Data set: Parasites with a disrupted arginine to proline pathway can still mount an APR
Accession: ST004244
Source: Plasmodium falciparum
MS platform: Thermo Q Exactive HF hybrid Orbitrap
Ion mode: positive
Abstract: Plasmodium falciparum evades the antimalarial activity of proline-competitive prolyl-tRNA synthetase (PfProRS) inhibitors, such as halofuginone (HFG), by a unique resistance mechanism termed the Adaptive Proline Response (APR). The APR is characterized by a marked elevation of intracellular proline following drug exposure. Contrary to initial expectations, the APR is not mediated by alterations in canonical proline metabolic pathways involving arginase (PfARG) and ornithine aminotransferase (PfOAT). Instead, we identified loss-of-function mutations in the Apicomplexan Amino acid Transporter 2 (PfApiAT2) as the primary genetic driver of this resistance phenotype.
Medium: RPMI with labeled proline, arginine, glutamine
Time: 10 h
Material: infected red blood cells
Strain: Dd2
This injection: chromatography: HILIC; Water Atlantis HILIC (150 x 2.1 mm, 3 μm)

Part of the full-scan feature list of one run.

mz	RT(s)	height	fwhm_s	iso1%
100.075	280	3.2e6	2	-
141.000	280	9.0e5	2	-
186.217	280	4.3e5	3	-
550.628	281	9.8e5	2	41
130.159	281	3.1e6	3	-
522.597	281	8.2e5	3	-
158.027	281	2.7e6	3	-
100.075	282	3.2e6	3	-
118.065	282	1.1e6	2	-
130.159	282	3.2e6	1	-
125.090	283	6.9e5	5	-
139.050	284	2.7e6	6	9
186.217	284	6.3e5	5	-
186.218	284	6.8e5	1	-
118.065	284	1.1e6	2	-
196.170	285	2.8e6	4	-
182.081	285	2.2e6	4	10
98.512	285	1.0e6	4	-
110.020	285	9.6e5	4	-
172.956	285	5.3e5	13	-
158.027	286	2.8e6	3	-
202.216	286	1.3e6	6	-
326.377	287	8.0e5	3	22
168.065	287	6.2e5	2	-
388.393	287	4.7e5	2	29
110.020	288	6.5e5	2	-
158.027	288	2.6e6	3	-
168.065	288	1.2e6	1	8
202.216	289	1.6e6	3	-
298.346	289	9.8e5	2	23
98.512	289	9.0e5	2	-
100.075	289	3.0e6	2	-
118.065	289	1.1e6	5	-
168.065	290	2.3e6	1	-
83.081	290	1.4e6	2	-
83.082	290	1.0e6	2	-
366.291	290	9.4e5	3	26
91.053	290	4.6e5	3	13
158.027	290	2.7e6	2	-
141.000	290	1.0e6	2	-
91.054	291	6.6e5	3	9
286.273	291	4.9e5	13	29
205.928	291	4.4e5	32	-
202.216	291	1.8e6	2	-
186.225	291	1.6e6	3	-
186.217	291	1.0e6	6	-
110.020	291	9.7e5	3	-
338.260	291	5.3e5	3	22
187.219	291	5.1e5	4	18
98.512	291	1.1e6	5	-
358.331	291	6.1e5	10	27
272.294	291	5.3e5	11	-
76.073	291	4.3e5	2	-
307.216	291	4.1e5	2	-
202.216	292	2.2e6	3	14
330.299	292	1.8e6	14	20
187.227	292	6.2e5	4	16
141.000	292	1.0e6	2	-
100.075	292	3.0e6	7	-
216.085	293	1.8e6	14	-
196.169	293	2.9e6	4	-
118.065	294	1.1e6	3	-
158.027	294	2.4e6	2	-
141.000	294	8.6e5	3	-
187.219	294	5.4e5	4	-
144.982	295	1.1e6	17	-
244.263	295	1.9e6	9	16
304.284	295	5.7e5	12	20
239.149	295	1.4e6	8	13
446.053	295	1.3e6	27	-
715.062	295	1.0e6	21	8
177.043	295	7.0e5	10	-
285.046	295	6.2e5	25	-
497.059	295	6.0e5	20	-
501.053	295	5.5e5	21	-
709.071	295	5.3e5	23	-
391.053	295	4.6e5	32	-
187.060	295	4.3e5	11	-
499.056	295	6.7e5	21	-
287.043	295	3.9e5	24	-
187.144	296	6.2e5	12	-
98.512	296	9.8e5	1	-
110.020	296	8.9e5	8	-
141.000	296	7.7e5	1	-
187.144	297	5.3e5	1	15
158.027	297	2.2e6	2	-
131.162	297	6.5e5	3	6
187.225	298	2.2e6	2	-
100.076	298	2.8e6	2	-
144.982	298	1.5e6	3	5
713.065	298	1.2e6	23	-
711.068	298	1.1e6	21	-
717.060	298	5.6e5	22	-
137.046	298	1.4e6	1	-
187.225	299	1.5e6	1	-
98.512	299	6.6e5	1	-
100.075	299	2.8e6	3	-
203.931	299	5.1e5	1	-
198.185	299	3.7e6	11	-
146.980	299	7.4e5	8	6
